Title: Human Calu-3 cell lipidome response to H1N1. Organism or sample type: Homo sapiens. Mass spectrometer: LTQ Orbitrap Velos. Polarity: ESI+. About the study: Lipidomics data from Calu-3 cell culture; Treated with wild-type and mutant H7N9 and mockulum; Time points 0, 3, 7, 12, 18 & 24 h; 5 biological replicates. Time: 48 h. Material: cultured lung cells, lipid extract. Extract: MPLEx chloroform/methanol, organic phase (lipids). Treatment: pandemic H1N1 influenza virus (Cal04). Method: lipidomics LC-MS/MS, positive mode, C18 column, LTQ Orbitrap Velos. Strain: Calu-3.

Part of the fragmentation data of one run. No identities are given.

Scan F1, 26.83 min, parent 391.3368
93.0534=16%, 97.1001=6%, 101.0584=20%, 105.0529=6%, 111.1157=4%, 113.0587=4%, 115.0739=18%, 119.0686=13%, 131.0684=57%, 133.0841=26%, 149.0212=100%, 149.0788=44%, 167.0310=6%, 167.0889=26%

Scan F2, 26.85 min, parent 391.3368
113.0587=8%, 115.0641=6%, 130.9994=26%, 133.0197=11%, 149.0007=65%, 167.0150=48%, 225.1559=7%, 279.0846=23%, 281.2282=28%, 299.2541=61%, 317.3412=11%, 343.2884=12%, 355.2430=11%, 373.2700=100%

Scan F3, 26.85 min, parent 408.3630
169.0531=13%, 220.2181=17%, 221.1975=58%, 222.2673=21%, 249.2245=14%, 250.2072=100%, 264.2046=13%, 266.1592=34%, 294.2462=13%, 296.2596=21%, 347.9509=13%, 362.3782=47%, 391.3379=18%, 406.2846=15%

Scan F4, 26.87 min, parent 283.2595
123.0533=3%, 133.1552=3%, 135.1231=3%, 151.1794=3%, 171.1495=6%, 177.2197=7%, 199.1587=9%, 211.2347=3%, 213.2173=9%, 223.1081=7%, 227.2196=8%, 248.2355=12%, 265.2131=100%, 266.3060=14%

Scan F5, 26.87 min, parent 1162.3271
335.8850=3%, 378.0304=2%, 395.8645=5%, 438.0067=5%, 524.0435=18%, 570.0009=21%, 600.0300=4%, 601.0376=6%, 602.0283=100%, 1124.0845=2%

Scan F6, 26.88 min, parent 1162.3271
524.2040=4%, 570.0973=6%, 600.1057=5%, 601.1132=7%, 602.0282=76%, 656.1538=5%, 658.0024=100%, 659.0447=4%, 1078.3623=3%, 1079.2349=15%, 1144.0623=2%

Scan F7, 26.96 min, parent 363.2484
98.0368=3%, 98.0403=2%, 108.0328=3%, 109.0992=5%, 123.1142=4%, 149.0210=100%, 176.8081=4%, 185.8518=3%, 205.7595=4%, 251.0424=5%, 307.1051=8%, 319.8877=3%

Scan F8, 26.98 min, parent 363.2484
99.0696=40%, 149.0876=14%, 246.2968=6%, 247.0971=100%, 265.0849=27%, 303.2473=3%, 345.2806=9%, 346.3806=2%

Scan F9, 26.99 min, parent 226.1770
167.1777=3%, 173.0454=28%, 191.0530=47%, 208.1227=100%, 209.1046=74%

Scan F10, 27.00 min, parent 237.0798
116.9665=79%, 134.9767=10%, 152.9870=3%, 195.0332=100%, 237.0803=7%

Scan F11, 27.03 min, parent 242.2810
99.1010=5%, 136.0706=6%, 147.0449=14%, 169.1140=8%, 182.0661=11%, 183.0035=11%, 184.1387=6%, 196.1882=5%, 200.1606=7%, 207.1452=9%, 210.1447=10%, 224.0796=42%, 225.1464=100%, 226.0598=7%

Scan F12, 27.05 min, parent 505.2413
379.2662=17%, 409.1952=17%, 417.1663=25%, 427.2953=23%, 445.3007=13%, 449.3137=22%, 460.3429=18%, 462.3220=13%, 469.2889=11%, 473.2161=86%, 487.4381=18%, 488.2538=23%, 489.1743=48%, 505.2460=100%

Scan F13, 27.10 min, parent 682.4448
102.0664=2%, 117.0895=5%, 131.0684=2%, 133.0840=29%, 171.0768=2%, 177.1097=10%, 184.0694=5%, 353.1824=27%, 495.4552=2%, 525.2126=4%, 581.2739=37%, 637.3320=100%

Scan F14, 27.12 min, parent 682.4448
356.2654=2%, 400.1253=3%, 419.8646=2%, 547.3205=11%, 588.3379=3%, 597.2477=3%, 624.4578=2%, 629.6391=3%, 637.3422=100%, 664.4740=5%, 665.4622=8%, 673.6318=66%, 674.7153=3%, 682.4543=13%

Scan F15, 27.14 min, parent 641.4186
203.1646=6%, 219.0970=100%, 283.2112=2%, 341.2703=2%, 453.2509=3%, 521.3011=3%, 523.3939=2%, 581.3357=7%, 583.3910=6%, 585.4470=3%, 597.3000=5%, 605.3229=3%, 623.4852=15%, 624.4419=5%

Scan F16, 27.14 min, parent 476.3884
119.9216=3%, 128.9516=5%, 133.0840=25%, 222.9718=7%, 223.9745=35%, 224.9755=73%, 247.0858=4%, 309.2740=100%, 430.3811=4%, 464.8492=3%, 476.3816=5%

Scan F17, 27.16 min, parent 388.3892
119.0839=84%, 165.0887=2%, 259.1290=2%, 268.2959=23%, 270.3116=4%, 388.3882=100%

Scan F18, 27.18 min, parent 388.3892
119.1277=40%, 259.0927=50%, 268.2586=100%, 270.2723=28%, 315.0294=46%, 346.1227=2%, 370.3260=28%, 371.2757=40%

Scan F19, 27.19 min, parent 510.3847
104.1056=100%, 124.9980=3%, 167.9772=5%, 184.0704=16%, 449.2339=9%, 510.3833=42%

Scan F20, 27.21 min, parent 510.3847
104.0681=14%, 167.9255=8%, 184.1126=3%, 449.2629=100%, 450.0678=5%, 451.3730=3%, 492.3398=7%, 493.4144=8%

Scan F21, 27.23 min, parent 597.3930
219.1386=100%, 512.3089=15%, 524.3134=4%, 537.3318=3%, 579.3614=10%, 580.2677=22%

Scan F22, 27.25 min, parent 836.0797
371.0839=7%, 379.2293=3%, 650.5093=7%, 695.6415=5%, 747.6558=14%, 748.4764=100%, 749.5682=27%, 773.9753=4%, 775.7944=7%, 776.5831=25%, 777.6302=5%, 800.6661=4%, 817.4999=12%, 818.9805=97%

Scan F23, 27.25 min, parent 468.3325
294.3113=51%, 295.3147=34%, 296.3178=100%, 312.3212=25%, 313.3248=19%, 314.3279=62%, 392.2870=2%, 393.2898=5%, 394.2920=21%, 448.3110=2%, 450.3181=78%, 468.3282=91%

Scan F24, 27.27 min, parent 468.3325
312.2957=5%, 313.3031=6%, 314.2953=12%, 425.2889=6%, 448.3695=3%, 449.3924=12%, 450.3374=100%

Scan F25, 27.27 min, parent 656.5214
97.0996=8%, 111.1151=6%, 117.0891=11%, 131.0685=4%, 133.0840=100%, 177.1093=22%, 221.1343=3%

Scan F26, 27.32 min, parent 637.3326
165.0286=14%, 229.0952=3%, 241.0588=7%, 297.1206=12%, 353.1825=100%, 393.0804=5%, 525.1510=7%, 525.2152=23%, 581.1975=12%, 581.2770=89%, 637.3328=92%

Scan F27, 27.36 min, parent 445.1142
120.9644=16%, 149.0425=34%, 176.9895=100%, 179.1624=5%, 225.0381=6%, 226.0432=6%, 312.2921=10%, 325.9827=8%, 341.0148=14%, 342.0131=60%, 359.0209=23%, 360.0233=87%, 365.3006=8%, 405.7820=13%

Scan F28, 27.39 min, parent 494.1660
331.0733=10%, 339.3750=15%, 353.4328=9%, 374.4057=11%, 434.0521=36%, 445.3192=25%, 448.5300=13%, 449.4778=34%, 458.7307=10%, 462.3298=8%, 475.3840=74%, 476.3031=100%, 477.3867=45%, 485.3706=8%

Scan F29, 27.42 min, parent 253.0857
95.0841=14%, 108.9250=76%, 109.0996=17%, 116.9663=66%, 126.9351=10%, 132.9607=23%, 138.9906=11%, 150.9533=12%, 168.9814=91%, 192.9999=11%, 195.0329=54%, 211.0266=8%, 229.9198=100%, 239.9149=26%

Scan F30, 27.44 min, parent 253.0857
109.1020=4%, 137.0698=3%, 165.1231=5%, 169.1119=7%, 174.9650=4%, 177.0902=9%, 192.9937=35%, 194.2490=7%, 194.9934=100%, 207.1477=11%, 211.0658=55%, 217.0662=14%, 225.2856=5%, 235.1494=79%

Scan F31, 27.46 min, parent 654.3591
470.2512=2%, 510.7039=3%, 594.4554=3%, 636.4081=14%, 637.3488=100%, 648.6514=3%

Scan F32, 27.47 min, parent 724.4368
120.9638=6%, 133.0844=8%, 146.9796=7%, 184.0703=43%, 185.0754=5%, 204.0018=5%, 336.2219=5%, 337.8040=5%, 353.1815=18%, 361.2677=13%, 525.1989=7%, 581.2696=42%, 603.5281=7%, 637.3322=100%

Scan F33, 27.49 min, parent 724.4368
361.2995=3%, 364.2338=12%, 626.5939=4%, 637.3180=100%, 639.0829=3%, 661.0422=2%, 663.1807=3%, 665.3286=5%, 666.4865=4%, 680.2997=4%, 681.5469=3%, 688.4230=4%, 706.3186=9%, 707.4875=9%

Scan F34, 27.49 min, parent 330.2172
95.0846=4%, 98.9827=6%, 109.0996=4%, 130.0847=5%, 148.0951=4%, 251.9211=3%, 265.9378=5%, 268.2984=3%, 270.2386=16%, 282.3110=9%, 294.3120=10%, 304.9403=4%, 312.3214=100%, 320.8518=3%

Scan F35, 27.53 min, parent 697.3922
469.8617=3%, 573.8040=3%, 577.6335=3%, 595.4774=3%, 599.6751=35%, 609.4115=3%, 637.2795=14%, 638.4625=36%, 639.4012=100%, 640.3655=3%, 641.4036=3%, 661.5632=3%, 679.5836=8%, 680.5292=11%

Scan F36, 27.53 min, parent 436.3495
98.9828=6%, 124.9980=63%, 184.0704=53%, 436.3482=100%

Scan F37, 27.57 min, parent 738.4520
521.3098=10%, 548.3179=45%, 637.3674=100%, 638.3982=16%, 639.4824=47%, 653.2562=13%, 654.5028=9%, 678.2245=11%, 679.5236=22%, 680.5017=27%, 702.3092=10%, 719.9243=16%, 720.5490=19%, 721.5641=18%

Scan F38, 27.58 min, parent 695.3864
134.0388=3%, 167.8912=3%, 174.9662=3%, 184.0705=21%, 353.1822=16%, 370.7624=3%, 408.6544=3%, 416.7585=3%, 437.3784=3%, 448.2361=3%, 502.4391=3%, 581.2703=32%, 637.3312=100%, 695.3810=12%

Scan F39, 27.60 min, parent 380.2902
212.1037=2%, 268.1657=16%, 324.2276=11%, 380.2891=100%

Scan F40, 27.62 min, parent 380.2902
212.0095=5%, 268.1128=100%, 321.2660=3%, 324.1906=81%, 362.2796=11%, 363.2562=6%

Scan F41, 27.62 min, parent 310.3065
228.2287=34%, 310.3055=100%

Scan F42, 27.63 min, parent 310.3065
137.1154=1%, 150.1000=1%, 207.1559=1%, 222.0559=1%, 228.2335=44%, 250.1052=2%, 252.2542=1%, 266.1638=2%, 268.8869=2%, 292.2838=11%, 293.1854=3%, 310.3099=100%

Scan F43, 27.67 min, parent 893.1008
707.5817=24%, 751.7003=13%, 765.3564=24%, 805.6146=100%, 807.5602=17%, 808.5796=21%, 814.5437=11%, 833.7251=50%, 834.5985=13%, 836.6949=17%, 846.7966=14%, 874.7520=59%, 875.6704=55%, 884.2577=14%

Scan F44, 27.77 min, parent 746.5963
184.0097=100%, 434.9667=3%, 547.3784=7%, 561.6317=4%, 605.6044=19%, 648.6591=3%, 661.4932=7%, 686.3811=4%, 687.4747=3%, 703.5314=4%, 710.4797=4%, 711.4669=4%, 728.5063=9%, 729.5524=10%

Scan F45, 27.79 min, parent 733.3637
184.0043=100%, 423.2840=7%, 548.4704=6%, 576.3312=48%, 591.5168=9%, 648.1626=9%, 674.9828=26%, 675.6343=6%, 676.4111=9%, 677.5138=7%, 697.0839=10%, 714.6935=14%, 715.6392=31%, 716.7200=10%

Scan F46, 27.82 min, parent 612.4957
97.0998=10%, 111.1153=5%, 117.0894=9%, 133.0840=100%, 149.0425=6%, 177.1094=27%, 221.0812=4%, 221.1345=4%, 223.0781=3%, 285.0037=4%, 287.0020=4%, 355.0648=14%, 356.0653=9%, 357.0622=22%

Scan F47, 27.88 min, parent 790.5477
184.0817=9%, 591.4913=6%, 605.6375=100%, 730.5607=9%, 731.6058=19%, 732.8518=6%, 746.3390=12%, 747.8693=9%, 754.8402=9%, 772.5333=23%, 773.6945=12%, 780.3167=11%, 781.4900=8%, 790.5394=46%

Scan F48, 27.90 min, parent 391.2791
113.0248=35%, 148.9361=91%, 166.9528=21%, 195.0648=3%, 251.0337=7%, 259.0959=2%, 260.2513=5%, 261.0804=26%, 263.2516=2%, 279.0784=100%, 333.1197=3%, 349.2521=2%, 373.2300=15%, 374.2010=5%

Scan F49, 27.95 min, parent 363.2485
95.0843=4%, 104.9900=2%, 149.0210=100%, 251.0428=7%, 307.1051=6%, 307.2600=4%, 322.8468=4%

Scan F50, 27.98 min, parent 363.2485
99.0528=14%, 148.9540=29%, 247.0029=100%, 265.1017=11%, 307.1076=2%, 345.2767=7%

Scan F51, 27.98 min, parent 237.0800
116.9664=80%, 134.9766=10%, 152.9869=3%, 195.0331=100%, 237.0800=7%

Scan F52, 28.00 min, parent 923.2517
315.0520=3%, 437.0278=3%, 477.0580=36%, 493.0890=100%, 495.0694=2%, 511.0984=8%, 923.2493=38%

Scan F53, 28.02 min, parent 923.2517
437.0512=2%, 477.0967=16%, 493.1067=100%, 494.2214=3%

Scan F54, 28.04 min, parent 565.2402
147.1146=28%, 159.0779=27%, 175.0127=12%, 215.1396=39%, 223.0483=100%, 239.0432=23%, 241.0587=17%, 271.2014=36%, 279.1104=36%, 321.0238=27%, 377.0860=51%, 397.0535=15%, 453.1162=19%, 565.2387=89%

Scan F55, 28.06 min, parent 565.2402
215.0750=5%, 223.0594=2%, 241.1605=6%, 271.1455=14%, 279.1210=12%, 335.1317=21%, 371.0573=6%, 453.1582=12%, 505.3895=2%, 509.2180=100%, 546.6992=2%, 547.4228=10%, 548.3812=6%, 556.7711=2%

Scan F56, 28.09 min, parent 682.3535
97.0353=4%, 109.0996=5%, 131.1095=4%, 133.0841=23%, 150.9686=4%, 184.0699=15%, 311.2893=4%, 328.7090=3%, 363.7872=4%, 429.9828=4%, 525.1652=7%, 542.5985=4%, 581.2278=21%, 637.2934=100%

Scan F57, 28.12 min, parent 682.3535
355.7587=5%, 426.3124=5%, 541.9899=5%, 584.5735=5%, 597.3218=6%, 622.5715=7%, 624.2692=6%, 626.3254=7%, 629.3961=4%, 637.3319=100%, 646.2939=5%, 664.4562=14%, 665.5988=49%, 673.7997=11%

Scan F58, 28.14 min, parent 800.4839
184.0865=100%, 347.0124=30%, 592.6859=27%, 593.5835=54%, 646.4812=36%, 713.4352=46%, 715.7185=21%, 727.6899=23%, 741.6412=64%, 757.5844=22%, 765.7501=27%, 768.4784=35%, 782.6226=55%, 783.6621=34%

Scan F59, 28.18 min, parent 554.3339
91.0530=47%, 104.1054=14%, 117.0681=85%, 124.9981=4%, 129.0679=18%, 184.0703=72%, 185.0739=23%, 186.0745=10%, 199.1295=84%, 207.1135=22%, 241.9395=5%, 242.9419=4%, 311.2896=100%, 335.1767=3%

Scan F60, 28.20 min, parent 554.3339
116.9972=6%, 184.0546=11%, 199.0079=14%, 207.0007=100%, 221.1443=18%, 311.2157=45%, 325.1554=12%, 441.2475=6%, 494.4002=7%, 518.5903=9%, 519.3623=47%, 535.7606=6%, 536.4643=15%, 537.4201=31%
